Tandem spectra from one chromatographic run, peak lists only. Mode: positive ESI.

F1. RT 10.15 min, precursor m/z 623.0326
248.9830	4
289.9438	4
290.9280	7
331.9597	7
351.9591	12
353.9565	7
373.9599	6
393.9686	28
413.9785	14
415.9694	13
455.9856	22
457.9814	10
475.9900	15
477.9900	39
540.0053	100
541.0065	9
558.0187	29
623.0328	97

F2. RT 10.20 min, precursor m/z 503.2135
130.0650	13
183.0899	17
184.0748	74
185.0784	11
188.0697	13
229.0969	100
230.0979	7
257.0901	5
265.1301	6
461.2740	5
501.3726	12

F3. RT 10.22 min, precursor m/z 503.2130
156.0788	5
159.0920	7
183.0919	16
184.0735	69
185.0773	9
188.0706	7
199.1124	5
229.0956	100
230.0983	14
257.0946	7
501.3770	8

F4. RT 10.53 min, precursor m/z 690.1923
167.0538	43
169.0508	26
225.0421	36
227.0367	28
239.0939	63
240.0933	26
241.0905	44
355.0699	22
356.0678	34
357.0642	41
358.0684	28
359.0297	43
360.0288	55
361.0243	100
362.0245	53
363.0241	25
431.0827	25
432.0860	24

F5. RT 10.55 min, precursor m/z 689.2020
167.0544	41
225.0404	47
227.0387	27
239.0943	59
240.0937	20
241.0916	32
299.0610	25
301.0568	21
343.0092	21
355.0674	31
356.0697	27
357.0670	50
359.0263	78
360.0271	56
361.0256	100
362.0241	27
430.0897	23
431.0862	41

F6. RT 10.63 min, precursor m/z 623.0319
269.9366	12
287.9468	15
331.9550	8
333.9439	7
351.9589	9
352.9513	9
393.9717	46
413.9745	24
414.9600	7
415.9699	16
455.9854	21
475.9913	30
477.9866	31
540.0052	100
541.0013	7
558.0178	34
559.0234	9
623.0330	97

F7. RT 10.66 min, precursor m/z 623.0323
248.9814	6
269.9391	8
290.9291	7
331.9563	12
351.9598	15
391.9765	9
393.9687	31
413.9756	20
415.9719	22
416.9651	6
455.9837	21
475.9948	27
477.9892	60
478.9828	7
540.0093	97
541.0032	12
558.0154	31
623.0313	100

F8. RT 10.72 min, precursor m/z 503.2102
118.0600	9
120.0787	13
146.0579	8
159.0949	6
176.0639	10
183.0866	18
184.0750	60
185.0818	8
188.0692	10
198.9718	8
210.0505	7
229.0549	7
229.0969	100
230.1008	26
253.1503	6
265.1246	6
501.3395	9
503.2046	8

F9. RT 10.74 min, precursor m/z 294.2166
125.0700	30
136.0715	8
137.0688	16
138.0704	9
158.0550	18
164.9941	9
165.1006	8
178.9438	9
193.1333	14
201.0961	25
216.0080	11
221.1623	39
235.1409	7
247.1040	8
247.1437	38
249.1618	100
250.1639	14
294.2144	39

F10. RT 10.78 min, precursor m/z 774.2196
167.0520	10
181.0639	16
225.0364	6
237.0772	100
238.0745	9
239.0900	21
240.0930	7
245.1184	6
277.0560	7
299.0583	38
355.0686	19
357.0692	10
359.0211	24
371.0631	6
415.0402	9
419.1982	7
429.0851	10
771.4773	6

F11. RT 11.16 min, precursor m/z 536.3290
253.0413	17
281.2950	15
282.2787	100
283.2808	9
299.3061	16
300.3062	5
309.1062	25
365.1682	20
391.2332	5
392.2113	8
421.2388	4
499.2704	11

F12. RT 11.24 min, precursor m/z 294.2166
125.0684	29
137.0663	19
158.0643	10
164.1056	7
165.0650	10
176.0728	9
191.1159	11
192.0870	7
193.1290	7
221.1644	8
222.1696	9
237.1222	11
239.1391	9
247.1169	7
247.1415	36
249.1599	100
250.1366	7
294.2171	32

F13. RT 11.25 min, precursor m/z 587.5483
112.0763	5
135.0006	4
137.0783	4
209.1232	4
211.1419	5
229.0805	4
273.0272	4
296.1290	4
301.1501	4
311.0132	4
313.1409	4
349.0482	4
384.0085	4
405.2781	5
477.2165	4
539.2603	4
570.1630	4
587.5473	100

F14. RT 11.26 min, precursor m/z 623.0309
204.9670	11
270.9865	7
287.9556	10
288.9318	7
289.9445	9
308.9456	7
333.9445	10
393.9668	12
413.9760	10
415.9765	29
455.9853	22
475.9927	19
477.9872	39
478.9762	9
540.0081	70
541.0184	9
558.0140	20
623.0366	100

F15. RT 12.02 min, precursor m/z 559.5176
132.9900	5
135.0031	8
176.0703	7
210.0467	6
211.0550	5
245.1060	6
253.0452	5
294.0790	5
304.0169	5
312.0506	6
338.1768	5
346.1174	7
383.1091	5
424.1378	8
431.1791	5
436.2340	5
514.1205	5
559.5172	100

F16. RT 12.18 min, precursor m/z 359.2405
97.0650	6
116.9958	5
156.1003	13
162.0533	5
165.0398	6
194.0835	6
194.1411	5
213.1240	6
289.1477	6
296.1443	6
312.1883	11
357.2803	6
359.2393	100

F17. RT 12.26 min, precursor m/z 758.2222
167.0537	47
168.0579	9
225.0441	30
239.0932	45
240.0927	12
281.0485	11
299.0603	100
300.0612	29
301.0579	11
341.0200	9
344.9747	16
355.0696	20
359.0261	43
360.0273	22
415.0354	25
416.0390	10
429.0848	11
503.1059	9

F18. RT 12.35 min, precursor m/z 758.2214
167.0540	45
225.0415	26
239.0939	40
281.0501	10
285.0068	10
299.0607	100
300.0617	22
301.0584	13
344.9745	9
355.0691	23
356.0702	9
359.0269	51
360.0271	20
361.0279	12
415.0369	21
416.0375	11
429.0893	17
503.1062	12

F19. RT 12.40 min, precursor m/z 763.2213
167.0534	55
168.0546	15
225.0398	23
239.0956	47
240.0926	24
241.0903	21
299.0603	100
300.0591	56
301.0583	59
355.0698	19
356.0722	16
359.0281	42
360.0256	29
361.0225	35
415.0321	15
416.0371	15
417.0282	21
431.0833	14

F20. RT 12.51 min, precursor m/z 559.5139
133.9884	4
195.1488	6
214.9768	4
251.0351	9
253.0104	4
284.9638	5
287.1235	4
330.0596	5
354.1070	4
399.1146	4
415.1541	5
424.1401	4
443.2870	4
529.1411	5
559.5117	100

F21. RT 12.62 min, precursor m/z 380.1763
126.0877	26
176.0616	8
180.1014	12
206.1169	14
223.0994	9
225.1567	20
234.1093	38
235.1142	14
236.1343	22
237.1192	100
263.1370	11
263.1722	12
265.1200	10
279.1681	20
291.1678	40
336.1874	44
336.2270	67
338.1908	10

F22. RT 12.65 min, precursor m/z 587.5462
120.0051	6
132.9822	9
176.0725	5
177.0527	5
204.0190	5
237.1179	5
244.1116	5
248.0620	5
259.1081	5
271.0984	8
308.0611	5
315.1981	5
351.0436	5
398.1546	7
431.1410	5
521.2305	5
587.5492	100

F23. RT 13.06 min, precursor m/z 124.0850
107.0574	11
108.0624	3
121.0860	5
122.0969	4
124.0849	100

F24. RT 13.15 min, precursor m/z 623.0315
269.9353	4
289.9434	7
291.9384	6
331.9508	5
351.9614	9
353.9606	6
393.9697	19
413.9769	18
415.9738	14
455.9865	20
457.9802	6
475.9949	23
477.9900	39
540.0051	98
541.0092	11
558.0180	33
559.0278	5
623.0314	100

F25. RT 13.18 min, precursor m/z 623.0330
287.9453	4
289.9423	7
290.9242	4
331.9539	9
351.9610	9
353.9612	4
393.9719	16
413.9754	10
415.9742	12
416.9566	4
455.9851	18
457.9791	6
475.9933	22
477.9885	35
540.0051	83
541.0067	10
558.0136	24
623.0319	100

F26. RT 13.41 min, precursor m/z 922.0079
166.0469	11
186.0588	7
186.0774	8
196.0569	15
204.0857	14
215.0591	7
215.1462	10
227.1093	8
229.1570	9
230.1152	15
274.0881	40
275.0996	11
292.1033	12
366.1386	7
440.2461	10
696.2403	7
840.4238	7
922.0082	100

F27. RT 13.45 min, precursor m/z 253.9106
110.0722	8
112.0881	6
131.9762	12
153.9103	9
171.9227	8
172.9273	11
184.9290	19
186.9350	7
188.9247	7
194.9266	9
197.1211	8
202.9393	100
204.9754	11
211.9393	6
220.9471	10
222.9917	6
223.1347	6
225.9571	8

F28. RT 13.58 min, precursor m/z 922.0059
152.0562	15
186.0739	10
204.0863	16
212.1354	6
213.1204	7
217.1189	10
229.1556	37
230.1148	10
230.1592	8
244.1374	8
256.0828	7
274.0893	25
284.1170	11
324.0866	6
440.2466	7
674.6129	7
691.1305	8
922.0153	100

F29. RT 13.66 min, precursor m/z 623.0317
269.9353	4
287.9491	5
289.9436	4
331.9525	10
351.9581	8
352.9430	5
353.9541	4
393.9707	21
413.9770	15
415.9740	13
455.9876	18
457.9843	6
475.9928	20
477.9882	39
540.0063	100
541.0094	12
558.0162	28
623.0319	86

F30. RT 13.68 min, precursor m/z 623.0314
289.9423	7
291.9375	4
331.9520	12
351.9594	8
353.9543	5
393.9692	19
395.9681	4
413.9767	15
415.9722	12
455.9861	18
457.9850	7
475.9932	19
477.9891	38
478.9877	5
540.0056	97
541.0061	11
558.0153	33
623.0322	100

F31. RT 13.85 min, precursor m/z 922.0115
140.0698	5
152.0566	6
156.0743	5
173.0634	5
175.1003	6
180.0841	7
218.0644	6
230.1136	8
274.0868	12
284.1122	7
467.1706	6
505.9511	5
682.3159	5
789.0029	5
793.9977	6
922.0125	100

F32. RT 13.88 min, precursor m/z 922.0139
134.9994	8
181.0211	5
201.0884	6
204.0908	7
211.1560	6
230.1560	5
231.1612	5
274.0946	11
292.1033	6
390.0198	7
436.8578	5
526.8268	5
569.4502	5
755.6534	7
820.3483	5
821.7449	5
866.8857	5
922.0135	100

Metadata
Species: Staphylococcus aureus
MS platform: maXis
Preparation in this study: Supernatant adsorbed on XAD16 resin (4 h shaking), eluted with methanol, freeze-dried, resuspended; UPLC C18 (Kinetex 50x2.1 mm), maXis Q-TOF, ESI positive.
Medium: BHI liquid medium
Strain: JE2
Method: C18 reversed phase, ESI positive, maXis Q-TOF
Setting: anaerobic culture
Material: culture supernatant XAD16 extract
Treatment: monoculture
Title: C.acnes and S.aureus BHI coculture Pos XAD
